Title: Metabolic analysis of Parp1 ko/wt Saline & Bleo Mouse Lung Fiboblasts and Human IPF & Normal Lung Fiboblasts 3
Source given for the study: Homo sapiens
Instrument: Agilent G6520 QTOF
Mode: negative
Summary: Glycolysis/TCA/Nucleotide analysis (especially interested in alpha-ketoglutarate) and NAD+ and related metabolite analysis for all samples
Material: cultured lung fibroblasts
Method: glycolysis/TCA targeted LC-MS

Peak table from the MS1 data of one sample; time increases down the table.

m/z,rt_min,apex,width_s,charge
1046.004,6.31,9.9e2,53,-
576.171,6.31,8.0e2,11,-
214.000,6.33,1.8e3,13,-
398.116,6.33,8.3e2,24,-
173.119,6.34,7.4e2,15,-
283.086,6.36,2.3e3,40,-
249.031,6.38,1.8e3,13,-
261.056,6.38,1.7e3,8,-
208.072,6.38,1.1e3,38,-
486.182,6.38,1.1e3,53,-
223.137,6.38,7.4e2,26,-
217.009,6.39,2.7e3,30,-
688.248,6.39,2.3e3,69,1
223.024,6.39,1.1e3,16,-
450.205,6.39,9.8e2,53,-
796.259,6.39,9.6e2,11,-
249.035,6.41,1.4e3,18,-
319.095,6.41,1.0e3,12,-
398.123,6.41,8.1e2,17,-
198.079,6.43,1.1e3,9,-
223.026,6.46,1.2e3,22,-
347.009,6.46,7.9e2,82,-
349.204,6.48,1.1e3,20,-
1031.009,6.49,7.7e2,9,-
746.510,6.51,7.5e2,25,-
199.167,6.53,1.0e3,32,-
708.304,6.53,8.7e2,67,-
690.247,6.54,1.6e3,69,-
187.122,6.54,1.0e3,14,-
320.060,6.54,8.6e2,11,-
221.069,6.54,7.5e2,10,-
780.025,6.56,8.2e2,55,-
712.274,6.58,7.0e2,12,-
768.536,6.59,8.0e2,27,-
385.175,6.59,7.2e2,41,-
269.246,6.61,9.1e2,8,-
251.160,6.61,7.4e2,7,-
241.072,6.61,7.1e2,14,-
249.033,6.64,2.1e3,11,-
479.217,6.64,9.9e2,40,-
792.574,6.64,8.6e2,17,-
645.302,6.64,8.4e2,17,1
292.222,6.64,7.2e2,12,-
263.053,6.64,7.0e2,12,-
174.990,6.68,9.2e2,9,-
366.003,6.68,8.9e2,37,-
151.049,6.68,7.1e2,8,-
380.248,6.69,1.0e3,23,-
319.103,6.71,8.2e2,8,-
766.530,6.71,7.8e2,39,-
682.592,6.71,7.1e2,41,-
748.522,6.73,9.1e2,54,-
451.090,6.74,2.0e3,58,-
242.218,6.74,1.4e3,23,-
316.275,6.74,7.5e2,12,-
318.100,6.76,3.0e3,11,-
144.108,6.76,8.2e2,51,-
235.177,6.78,8.1e2,23,-
217.006,6.79,2.8e3,41,-
263.053,6.79,8.7e2,9,-
92.927,6.79,8.5e2,8,-
244.085,6.79,8.2e2,13,-
132.900,6.79,7.4e2,45,-
249.146,6.81,1.2e3,23,-
187.107,6.81,9.1e2,10,-
796.019,6.81,8.1e2,31,-
173.111,6.83,8.4e2,13,-
792.568,6.84,8.9e2,21,-
152.932,6.84,7.5e2,35,-
368.001,6.84,7.1e2,53,-
269.247,6.86,8.2e2,7,-
684.599,6.86,7.1e2,48,-
249.032,6.88,2.2e3,36,-
261.058,6.88,2.0e3,71,-
172.958,6.88,1.8e3,65,-
393.225,6.88,9.9e2,28,-
128.034,6.89,1.9e3,53,-
196.078,6.89,1.3e3,17,-
223.025,6.89,1.1e3,20,-
177.040,6.89,8.1e2,39,-
248.043,6.89,7.2e2,14,-
768.528,6.91,8.9e2,61,-
194.091,6.91,8.4e2,9,-
263.049,6.91,8.0e2,8,-
571.290,6.91,7.3e2,7,-
331.188,6.91,7.2e2,14,-
198.084,6.91,6.9e2,13,-
121.034,6.93,1.4e3,11,-
209.070,6.93,7.7e2,25,-
129.054,6.93,7.2e2,44,-
253.217,6.94,1.6e3,122,-
239.070,6.94,1.1e3,18,-
497.127,6.94,7.0e2,29,-
217.004,6.96,2.4e3,8,-
177.039,6.96,7.4e2,21,-
227.117,6.96,7.3e2,31,-
88.040,6.98,2.0e3,37,-
707.308,6.98,1.1e3,65,-
768.527,6.98,8.4e2,31,1
249.146,6.99,7.4e2,23,-
601.325,7.01,2.6e3,29,1
377.231,7.01,1.6e3,49,-
253.214,7.01,1.3e3,12,-
239.066,7.01,1.0e3,26,-
269.245,7.01,8.6e2,17,-
154.946,7.01,8.2e2,23,-
512.268,7.03,1.5e3,23,-
375.215,7.03,8.6e2,37,-
243.069,7.04,2.1e3,8,-
176.044,7.04,1.7e3,91,-
766.529,7.04,7.0e2,22,-
643.287,7.06,2.6e3,29,-
135.894,7.06,1.6e3,76,-
728.995,7.06,1.5e3,96,-
303.231,7.06,1.2e3,41,-
165.979,7.08,2.6e3,14,-
645.301,7.08,1.3e3,34,1
498.287,7.08,1.3e3,58,-
722.507,7.08,8.7e2,21,-
235.180,7.08,7.2e2,24,-
138.021,7.08,7.2e2,36,-
196.076,7.11,1.2e3,12,-
331.191,7.11,1.1e3,28,-
161.049,7.11,7.4e2,8,-
249.030,7.13,1.6e3,32,-
792.567,7.13,8.5e2,17,-
747.514,7.13,8.1e2,22,-
644.291,7.14,9.0e2,39,-
598.305,7.18,2.6e3,24,-
193.053,7.18,2.1e3,276,-
380.253,7.18,1.4e3,17,-
379.079,7.18,8.6e2,7,-
450.094,7.18,8.3e2,26,-
214.115,7.18,7.2e2,19,-
133.013,7.19,9.7e2,32,-
151.043,7.19,9.6e2,46,-
170.046,7.19,7.4e2,15,-
183.005,7.19,7.3e2,49,-
243.045,7.21,2.4e3,16,-
581.956,7.21,2.3e3,96,-
121.034,7.21,1.1e3,12,-
138.025,7.21,9.9e2,6,-
1031.017,7.21,8.8e2,55,-
305.246,7.21,7.1e2,29,-
181.009,7.21,6.9e2,6,-
693.970,7.23,1.3e3,30,-
393.136,7.23,1.0e3,29,-
1008.003,7.23,1.0e3,54,-
187.099,7.23,8.7e2,10,-
585.310,7.23,8.5e2,15,1
391.206,7.23,7.6e2,13,-
92.025,7.24,1.4e3,27,-
374.168,7.24,1.1e3,22,-
497.129,7.24,1.1e3,26,-
174.050,7.24,7.3e2,15,-
316.196,7.26,1.4e3,8,-
293.068,7.26,1.3e3,6,-
194.094,7.26,1.0e3,28,-
622.301,7.26,8.9e2,17,-
664.416,7.28,1.2e3,30,-
309.024,7.28,7.0e2,20,-
129.091,7.29,2.2e3,42,-
608.322,7.29,8.2e2,38,1
192.987,7.31,1.0e3,36,-
61.988,7.34,2.5e3,19,-
886.556,7.34,1.5e3,25,-
663.316,7.34,1.4e3,19,-
892.603,7.34,1.1e3,25,1
196.080,7.34,9.3e2,13,-
425.146,7.34,8.3e2,33,-
137.029,7.36,2.7e3,9,-
807.989,7.36,1.9e3,43,-
595.287,7.36,1.7e3,26,-
261.059,7.36,1.7e3,32,-
890.589,7.36,1.6e3,21,1
935.962,7.36,1.1e3,8,-
884.542,7.36,1.1e3,19,-
897.018,7.36,1.0e3,20,-
593.977,7.36,7.7e2,18,-
968.996,7.36,7.3e2,10,-
223.021,7.38,1.1e3,20,-
269.250,7.38,8.9e2,9,-
319.094,7.38,7.4e2,12,-
884.004,7.38,7.3e2,97,-
157.084,7.38,7.1e2,17,-
882.525,7.39,1.5e3,20,1
888.572,7.41,1.5e3,22,1
318.094,7.41,7.0e2,8,-
639.200,7.43,6.9e2,17,-
880.510,7.44,9.8e2,14,1
862.557,7.46,2.9e3,33,1
865.576,7.48,1.7e3,35,-
715.968,7.48,1.1e3,23,-
391.203,7.48,9.4e2,46,-
409.176,7.48,7.1e2,19,-
316.193,7.51,2.3e3,21,-
130.085,7.51,1.3e3,27,-
235.178,7.51,8.4e2,32,-
145.086,7.53,1.6e3,26,-
271.207,7.53,1.6e3,32,-
